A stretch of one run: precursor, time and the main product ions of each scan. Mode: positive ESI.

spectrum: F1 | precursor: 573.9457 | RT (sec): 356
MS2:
112.0207/8
250.0187/4
497.9909/15
498.9926/6
533.9683/16
534.9815/5
535.9709/10
536.9654/4
537.9542/5
570.9512/30
571.2944/4
571.9448/100
$$$$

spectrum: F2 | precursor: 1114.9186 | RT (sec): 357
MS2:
494.0015/9
495.9981/14
497.9943/6
529.9775/12
531.9745/23
532.9756/6
533.9717/15
535.9705/5
565.9547/31
566.9554/6
567.9510/100
568.9545/21
569.9488/76
570.9512/11
571.9450/31
572.9488/6
573.9429/5
$$$$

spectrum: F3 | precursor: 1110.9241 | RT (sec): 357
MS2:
494.0002/15
495.9977/12
529.9780/18
531.9742/27
533.9723/11
565.9543/56
566.9570/13
567.9528/100
568.9544/17
569.9489/66
570.9514/8
571.9438/14
$$$$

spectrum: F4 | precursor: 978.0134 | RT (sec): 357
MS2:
158.9626/9
226.9547/7
232.9554/5
263.1140/7
395.0720/28
396.0774/7
397.0295/5
397.0696/17
398.0632/8
400.0120/6
430.9085/6
431.0471/24
433.0432/30
433.2517/5
434.0461/9
435.0445/12
438.0371/11
458.0254/6
494.0032/19
495.0023/6
495.9995/36
497.9929/13
529.9783/16
530.9766/6
531.9744/14
532.9868/6
533.9721/21
565.9543/55
566.9539/5
567.9500/100
568.9580/25
569.9466/64
570.9488/11
571.9442/28
572.9565/8
573.9389/10
$$$$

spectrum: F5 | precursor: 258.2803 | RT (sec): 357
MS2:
109.9447/7
127.0715/8
143.0615/7
157.1019/8
159.0913/6
165.1604/6
199.9247/8
211.0389/6
219.0968/6
255.1368/7
256.2994/21
258.2794/100
$$$$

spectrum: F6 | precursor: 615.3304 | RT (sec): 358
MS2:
112.0267/8
169.0892/7
177.0563/6
216.0968/8
223.1547/6
225.1691/6
227.2015/9
229.0472/6
236.1284/8
237.0713/11
250.1733/8
368.1745/8
375.2039/10
377.2036/7
378.2286/6
390.2443/6
392.2560/7
402.3041/7
417.2222/6
430.2500/8
438.3545/7
446.7828/7
482.2421/8
487.2287/7
503.1992/7
521.2342/10
522.9304/7
527.2859/7
543.2498/6
577.1199/6
590.8366/6
596.9236/6
606.1395/7
612.3668/11
613.3566/12
615.3262/100
$$$$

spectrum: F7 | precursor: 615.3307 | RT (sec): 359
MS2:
112.0288/6
133.0658/8
133.0888/6
145.0682/8
155.0655/6
184.0601/8
209.0742/7
211.9970/7
215.0820/8
216.9314/7
230.0242/7
259.1262/8
263.1464/6
281.1391/7
283.1823/6
334.1154/6
343.2206/7
349.2012/6
401.2310/6
417.2141/7
425.0272/8
443.0424/6
467.9744/6
470.3411/7
509.9859/7
529.8118/7
545.9623/7
602.5826/8
612.3205/7
612.4229/6
612.9550/7
613.2704/6
613.3685/16
613.4281/6
613.7584/7
615.3299/100
$$$$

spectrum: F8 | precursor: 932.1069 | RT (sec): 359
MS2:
317.0779/15
385.1405/100
385.2346/21
386.1481/25
386.2307/5
387.1422/10
493.9948/6
495.9964/6
497.0029/8
497.9943/7
531.9737/5
565.9546/8
567.9512/13
568.9517/9
569.9455/11
570.9571/6
$$$$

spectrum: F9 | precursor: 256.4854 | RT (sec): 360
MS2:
111.1311/94
167.0380/73
179.0827/94
185.8221/71
191.0154/73
203.1826/81
218.0527/100
231.1576/88
254.1172/77
254.2380/79
$$$$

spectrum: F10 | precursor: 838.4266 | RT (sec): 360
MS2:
112.0210/14
285.1034/21
291.1977/18
385.2358/11
395.0706/22
397.0638/16
400.0649/13
431.0495/98
432.0522/19
433.0455/100
434.0469/14
435.0429/15
436.0364/19
438.0319/21
491.9887/40
492.9885/23
493.4895/12
493.9895/22
527.9677/12
545.9362/16
547.9379/13
549.9373/23
563.9431/38
564.4468/16
564.9435/52
565.4379/36
565.9434/96
566.4412/33
566.9407/73
567.4423/22
567.9380/51
568.4409/12
568.9488/24
569.9419/34
583.9180/11
585.9019/16
$$$$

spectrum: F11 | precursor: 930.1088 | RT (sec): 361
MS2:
182.8094/7
203.1521/8
215.1528/6
309.2293/7
317.0805/30
318.0859/13
319.0833/6
324.1249/6
335.1020/6
370.1133/6
374.2755/8
379.2745/7
383.2180/10
385.0132/6
385.1414/100
385.2347/31
386.1418/29
386.2395/22
387.2479/8
493.9959/8
495.9958/13
497.9978/9
511.2901/7
521.1979/7
529.9766/6
531.9719/8
532.9774/7
533.9755/12
565.9531/11
566.9673/7
567.9501/29
569.9477/8
570.9478/13
571.9521/8
573.9269/6
574.9465/6
$$$$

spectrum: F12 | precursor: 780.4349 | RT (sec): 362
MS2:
104.0572/5
194.0698/5
199.1207/4
244.1314/10
279.6931/4
301.2838/5
310.9957/4
335.1857/4
356.2057/5
359.0360/5
367.1823/4
367.2280/4
370.1745/4
371.2436/4
373.2404/5
374.2446/4
375.2656/4
386.2051/5
391.2396/5
395.0675/4
400.0597/5
423.9282/5
437.9587/4
455.1554/4
495.9926/4
504.0836/4
512.2130/4
537.3005/4
601.8937/4
640.0584/5
647.0917/4
663.3788/4
710.1572/4
734.8237/4
749.2448/4
780.4318/100
$$$$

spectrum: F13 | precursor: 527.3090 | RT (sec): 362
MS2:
55.0320/45
97.0099/55
105.0702/46
123.0983/47
128.0651/42
139.0667/59
149.0407/55
159.0737/46
168.0866/46
176.0514/55
188.0535/50
192.0924/46
203.1558/65
209.1119/42
215.0915/48
231.1152/42
245.1276/46
269.2053/86
270.2074/100
272.1490/55
322.6646/47
327.1921/39
352.2426/44
380.7021/42
397.2026/42
417.3482/39
419.3469/45
426.2014/39
442.5230/39
459.2494/40
463.1774/55
498.0958/39
518.3230/42
524.2875/40
525.2932/86
525.6419/42
$$$$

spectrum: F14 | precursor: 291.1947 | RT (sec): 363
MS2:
102.9616/4
124.0827/4
131.0893/4
149.0236/9
160.1330/4
172.1174/5
199.0276/4
218.1757/4
220.0641/4
229.2276/3
232.0082/4
243.1741/4
272.1321/4
277.2217/5
286.2444/5
286.7093/4
289.2128/3
291.1930/100
$$$$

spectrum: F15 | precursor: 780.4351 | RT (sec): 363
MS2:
95.0497/2
159.0810/2
172.1305/3
191.0673/3
195.1050/2
197.1369/3
211.0587/3
244.1401/2
260.1262/2
275.2007/3
285.1310/3
320.2838/3
344.1349/2
345.2675/3
351.2155/2
355.1465/2
371.1394/2
371.1715/3
388.2331/3
390.2250/3
398.7019/2
407.2686/3
409.0682/3
422.2449/3
431.1042/3
445.9620/2
469.0935/2
470.2408/3
494.3575/3
529.9636/3
611.3583/3
648.3823/3
759.4503/3
760.4421/3
766.4767/3
780.4299/100
$$$$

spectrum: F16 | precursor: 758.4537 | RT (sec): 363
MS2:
105.0726/5
134.0955/7
135.0778/8
170.1179/5
195.0995/4
244.1332/100
245.1356/27
261.1286/4
263.1162/5
264.1153/4
283.2025/7
287.1746/4
291.1886/4
292.1321/5
341.2154/4
342.1772/5
346.2023/10
347.2177/7
347.2507/5
348.2565/4
350.2725/7
371.1663/4
372.2483/4
395.1024/5
397.0673/6
401.0668/5
431.0417/10
433.0547/13
434.0450/10
510.2321/4
515.3198/15
516.0073/5
516.3134/7
585.6801/4
755.2426/6
758.4485/46
$$$$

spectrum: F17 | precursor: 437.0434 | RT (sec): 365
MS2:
105.0682/5
124.0736/6
140.0516/11
143.0347/4
263.1197/11
265.1146/6
285.1028/15
286.0984/16
287.1027/7
371.1597/5
374.2531/18
396.0749/9
397.0670/33
398.0710/20
399.0681/39
400.0676/8
434.0445/37
435.0421/100
437.0392/14
$$$$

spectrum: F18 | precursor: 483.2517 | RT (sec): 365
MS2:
111.0405/8
125.0576/7
134.9221/6
143.0871/9
144.0721/9
147.1147/8
152.0805/7
181.0181/9
183.0562/6
185.1302/7
188.0609/10
191.1742/7
199.0941/7
214.9155/7
217.0888/8
229.2331/6
237.1040/6
254.9959/8
255.1548/10
289.1334/6
321.2562/9
351.1774/7
367.6653/7
411.1488/7
463.1755/6
466.7848/7
481.2841/17
483.2480/100
$$$$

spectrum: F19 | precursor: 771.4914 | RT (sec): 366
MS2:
125.0421/6
126.0367/6
145.0461/7
182.0721/6
191.1000/6
213.1105/5
224.1034/6
226.9428/5
231.1174/5
270.1129/5
291.1949/6
292.1942/9
293.2021/6
354.1977/6
359.2224/6
360.1784/5
361.1892/26
361.2383/9
362.1502/7
362.2990/19
363.2101/5
365.2538/7
372.1671/5
375.0639/5
391.1950/6
408.4899/6
431.0427/8
483.7845/8
537.9587/6
566.2728/6
619.6972/7
634.1736/7
685.3259/6
714.0532/5
769.1152/6
771.4870/100
$$$$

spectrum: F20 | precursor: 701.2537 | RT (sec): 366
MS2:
285.0989/4
291.1925/100
292.1954/18
395.0718/6
397.0672/4
431.0464/10
433.0458/20
435.0431/5
$$$$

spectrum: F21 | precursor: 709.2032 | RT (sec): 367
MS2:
140.0531/8
263.1214/4
264.1303/5
285.1044/15
286.1091/6
301.1395/66
302.1420/15
390.2396/4
395.0699/29
396.0685/7
397.0669/19
398.0671/7
431.0488/100
432.0504/15
433.0461/89
434.0486/13
435.0387/17
$$$$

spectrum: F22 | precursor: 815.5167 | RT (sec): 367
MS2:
152.0489/5
180.0505/5
211.1310/5
225.1149/7
230.1687/5
255.0950/5
271.1349/5
287.1577/5
291.2735/5
292.1335/5
294.1477/5
352.1486/5
357.2764/5
401.2357/9
403.2501/5
404.2298/8
405.2654/6
405.3072/6
406.2751/10
407.2816/7
408.3216/6
410.2543/5
412.2765/8
425.0633/5
431.0464/6
433.0229/5
456.8376/6
542.9334/6
545.9566/6
551.2879/5
578.2956/5
654.3558/5
749.4886/5
796.5630/5
812.7944/6
815.5109/100
$$$$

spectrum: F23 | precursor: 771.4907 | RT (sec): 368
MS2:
140.0540/6
158.9601/6
188.0559/6
225.1866/6
226.9522/11
231.0936/5
248.0901/6
263.1233/5
313.1821/5
355.1316/5
359.1862/6
359.2299/6
361.1892/6
361.2338/16
362.3021/9
363.1805/6
363.2200/6
366.2250/5
367.2091/6
388.2057/5
429.1807/5
457.0206/5
467.2461/6
480.0148/6
487.0434/5
501.0042/6
515.3384/8
549.1654/7
551.3177/5
620.3375/7
663.9366/6
679.2601/5
685.3687/5
713.0761/5
714.1075/6
771.4884/100
$$$$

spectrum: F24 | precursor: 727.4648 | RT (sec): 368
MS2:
155.0701/6
229.0829/6
236.0729/5
242.1201/7
250.1407/15
253.1945/5
287.1398/10
292.2253/5
309.2041/5
317.1100/7
318.1751/5
318.2000/9
331.2071/6
334.3003/5
371.1800/6
375.2226/5
388.2332/5
395.0747/6
395.1024/6
397.0872/10
414.2023/5
433.0501/12
434.0681/6
434.2796/5
447.0208/8
449.0197/14
460.2215/5
543.3463/5
635.5487/5
643.3546/6
723.3436/5
723.3955/8
723.5264/8
724.3663/5
724.6503/5
727.4594/100
$$$$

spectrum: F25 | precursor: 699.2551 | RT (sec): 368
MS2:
220.9360/6
285.0992/5
291.1927/100
292.1945/30
395.0752/8
396.0746/5
397.0716/9
431.0456/15
433.0437/17
435.0336/6
$$$$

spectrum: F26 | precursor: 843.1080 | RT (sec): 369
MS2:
263.1219/5
285.1006/26
287.1160/7
289.0155/4
291.1879/5
301.1407/10
362.0964/4
390.2473/4
395.0699/32
396.0751/8
397.0668/17
398.0685/10
399.0670/5
431.0473/76
432.0507/16
433.0441/100
434.0451/24
435.0399/31
436.0440/8
436.1258/4
469.1192/4
495.9879/9
531.9744/5
565.9531/5
567.9482/12
569.9492/6
604.2727/4
771.4835/4
777.1126/6
839.4443/4
841.4390/4
$$$$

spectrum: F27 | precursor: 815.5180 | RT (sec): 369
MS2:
121.0651/7
123.0716/7
125.0912/7
133.1045/6
135.1143/7
181.0426/7
190.1221/7
198.1441/7
226.9491/7
235.1197/7
248.2120/9
276.1324/7
293.1446/7
293.2298/8
319.8564/7
326.2129/7
333.1766/7
335.1486/6
362.8808/7
387.1866/7
404.2463/7
405.3228/8
424.8908/7
425.1657/9
436.1977/7
443.1796/7
505.0571/7
679.1406/7
713.8254/7
721.0969/7
766.4635/8
774.9614/7
794.8841/7
813.2651/7
813.4425/8
815.5096/100
$$$$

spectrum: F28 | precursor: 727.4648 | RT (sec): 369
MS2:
128.9492/4
155.0576/4
159.1236/4
173.1319/4
186.1203/4
203.1509/4
214.1143/5
226.1971/4
228.1410/5
244.1340/4
250.1417/7
258.1333/4
316.1912/4
317.1180/5
321.1891/4
338.2418/4
347.2209/5
371.8029/4
399.1597/4
426.1676/4
431.0487/5
433.0484/6
438.1577/4
440.9409/4
448.0279/4
503.1401/4
542.2146/4
549.6037/4
568.5823/4
609.0867/4
635.6739/4
641.3356/6
656.2610/4
710.1769/4
723.4796/7
727.4579/100
$$$$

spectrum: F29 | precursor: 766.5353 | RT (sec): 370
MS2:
121.0268/28
133.0863/24
134.1007/27
143.0732/38
152.0588/33
165.0886/25
174.0866/26
180.0800/31
191.1059/28
194.1278/25
220.0820/24
283.0847/28
286.2008/33
288.9170/29
291.2329/24
318.1398/27
362.2293/25
368.1435/33
374.1748/27
399.2714/30
413.2633/27
415.2725/26
419.1863/24
449.1116/32
453.8819/36
478.2202/25
482.2153/27
490.8371/26
503.2298/26
534.8392/33
574.9647/28
686.0049/40
749.5108/59
749.7754/25
757.3831/29
766.5321/100
$$$$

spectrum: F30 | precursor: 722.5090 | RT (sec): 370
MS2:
137.0251/19
176.0247/20
184.0788/21
203.1568/21
245.1615/20
247.2011/20
256.1898/19
257.1336/21
269.2017/20
285.1042/23
287.1072/18
291.2240/19
297.1316/20
325.1787/20
360.2505/23
364.7869/24
370.2008/20
370.2429/30
372.2122/24
391.1486/20
432.2250/21
438.0373/19
449.2002/20
469.0722/23
510.8665/20
579.3732/18
584.7945/20
597.2729/24
600.7363/22
685.8016/20
705.4839/24
706.3851/20
710.7399/20
719.4931/28
720.4866/31
722.5016/100
$$$$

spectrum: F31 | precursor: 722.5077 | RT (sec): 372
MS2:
54.9596/14
111.0220/13
123.0387/14
135.0729/12
173.0982/13
178.1171/12
194.1086/13
203.1598/12
203.1797/14
209.1233/12
260.1190/16
273.2236/12
289.1244/12
291.2297/13
294.1546/13
309.8700/12
316.1729/13
341.2065/12
367.1821/13
375.2000/13
381.1682/15
392.2558/19
429.2101/12
433.0478/13
447.0465/18
449.0423/18
538.7269/15
583.6405/12
596.7823/12
598.2906/12
621.0574/14
655.1614/12
661.3732/12
705.2014/12
706.4982/22
722.5083/100
$$$$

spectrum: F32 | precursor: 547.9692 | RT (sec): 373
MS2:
65.9978/10
68.9651/9
98.0379/10
112.0195/42
114.0184/10
124.9803/10
141.0973/9
143.0637/100
144.0990/9
145.0651/10
152.0029/11
153.9992/18
154.9986/15
155.0730/10
172.9544/9
177.1597/9
187.9815/16
188.9815/9
189.9738/19
190.9720/17
191.9717/10
206.0581/9
345.1666/9
356.1947/10
356.9651/11
370.1916/11
375.9176/22
403.9094/9
405.9116/11
428.2710/10
492.1751/9
507.2302/11
529.3685/18
544.9725/15
545.9652/59
547.9650/43
$$$$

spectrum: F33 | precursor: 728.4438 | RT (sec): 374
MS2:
135.1169/2
147.1201/2
166.0466/2
174.1131/2
195.0992/2
217.1043/2
221.2056/2
252.1881/2
294.1547/3
299.0885/2
299.1354/4
301.1380/11
302.1449/3
315.1899/3
316.1667/5
318.2147/2
333.1301/2
341.2249/2
351.1925/2
387.2011/4
394.2860/2
408.2941/2
411.0778/3
429.7959/2
447.0413/4
449.0388/4
511.1909/2
562.7470/2
582.2855/2
598.0229/2
665.1946/2
672.5863/2
708.4662/2
711.4041/2
722.8132/2
728.4391/100
$$$$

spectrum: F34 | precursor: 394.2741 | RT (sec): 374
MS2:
109.0616/5
136.9158/6
147.0766/5
169.0685/6
176.1200/7
179.1013/6
190.1526/5
212.0955/8
224.1041/6
236.1069/6
237.0621/6
239.0934/7
240.1425/6
250.1512/6
257.1020/6
280.1526/5
281.0594/7
303.0863/6
303.2284/6
311.2379/7
315.1841/6
319.2234/13
335.1419/6
337.1160/6
351.1638/6
359.2283/5
361.2531/7
373.7019/6
374.2368/5
375.2711/7
391.2159/6
392.2396/6
392.2835/6
394.2707/100
$$$$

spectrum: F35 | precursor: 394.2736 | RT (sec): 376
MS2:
117.0705/3
128.9562/5
145.1016/4
147.1152/5
150.8905/3
152.9954/5
166.0696/4
172.0863/4
188.0588/4
191.0675/4
193.0469/5
207.0991/4
216.9781/5
271.1647/5
277.1160/4
288.1504/5
309.1941/4
310.3150/5
315.1939/3
319.2234/13
329.2544/5
351.1719/4
372.7004/5
374.2251/3
374.2636/4
375.2615/4
378.2555/4
392.3463/4
394.2719/100
$$$$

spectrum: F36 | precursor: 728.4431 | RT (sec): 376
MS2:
97.1040/11
98.0339/9
169.1098/10
175.1150/9
194.1002/11
214.0826/9
230.0603/10
250.1762/9
252.2000/13
292.1338/10
301.1402/16
305.1234/10
315.1933/14
317.2425/10
358.2247/9
363.2302/10
364.2263/9
365.2772/11
372.7020/9
387.1935/16
388.1983/11
394.2608/10
397.1548/9
408.2537/11
419.2611/10
433.0615/12
472.2245/9
549.3964/9
584.7804/10
612.3337/9
675.8521/11
710.4220/10
725.3723/10
726.1198/9
726.3702/18
728.4429/100
$$$$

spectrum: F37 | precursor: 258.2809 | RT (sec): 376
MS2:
84.9926/10
129.0240/7
154.0583/6
183.0703/7
187.0530/8
191.0318/11
218.0789/7
228.0999/10
229.9546/8
238.2186/9
256.2696/9
258.2794/100
$$$$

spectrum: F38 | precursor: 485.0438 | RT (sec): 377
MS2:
125.0535/8
134.1057/8
135.0451/7
136.0972/10
138.9938/9
143.0281/16
144.0304/12
180.0480/7
180.0747/7
181.0008/16
182.0189/7
188.0514/12
189.0973/8
208.9937/12
216.0731/8
234.1932/7
240.1115/7
249.0976/7
288.9212/7
291.2397/7
340.2364/8
350.8988/8
383.1811/9
389.1039/7
427.0956/13
447.0681/100
448.0661/34
449.0632/56
450.0681/24
451.0580/13
452.0606/13
452.2541/8
482.2703/8
483.0445/56
483.2988/8
485.0400/45
$$$$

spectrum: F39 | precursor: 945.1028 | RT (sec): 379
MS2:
389.1073/5
447.0673/84
448.0692/16
449.0639/53
450.0669/12
451.0615/7
483.0436/96
484.0462/25
485.0409/100
486.0437/18
487.0382/25
$$$$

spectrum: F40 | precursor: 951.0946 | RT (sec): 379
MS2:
447.0673/42
448.0700/21
449.0647/81
450.0682/24
451.0620/29
452.0630/9
453.0598/5
483.0426/27
484.0450/15
485.0407/100
486.0432/42
487.0374/67
488.0411/20
489.0338/14
$$$$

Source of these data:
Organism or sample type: Cyanobacteria
Acquired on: maXis
Study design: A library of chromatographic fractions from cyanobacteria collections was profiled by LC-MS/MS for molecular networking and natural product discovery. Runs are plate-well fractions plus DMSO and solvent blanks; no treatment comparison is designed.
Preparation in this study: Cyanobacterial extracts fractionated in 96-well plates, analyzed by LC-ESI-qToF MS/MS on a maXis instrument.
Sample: method: LC-ESI-qToF MS/MS, maXis
Dataset: Cyanobacteria
Repository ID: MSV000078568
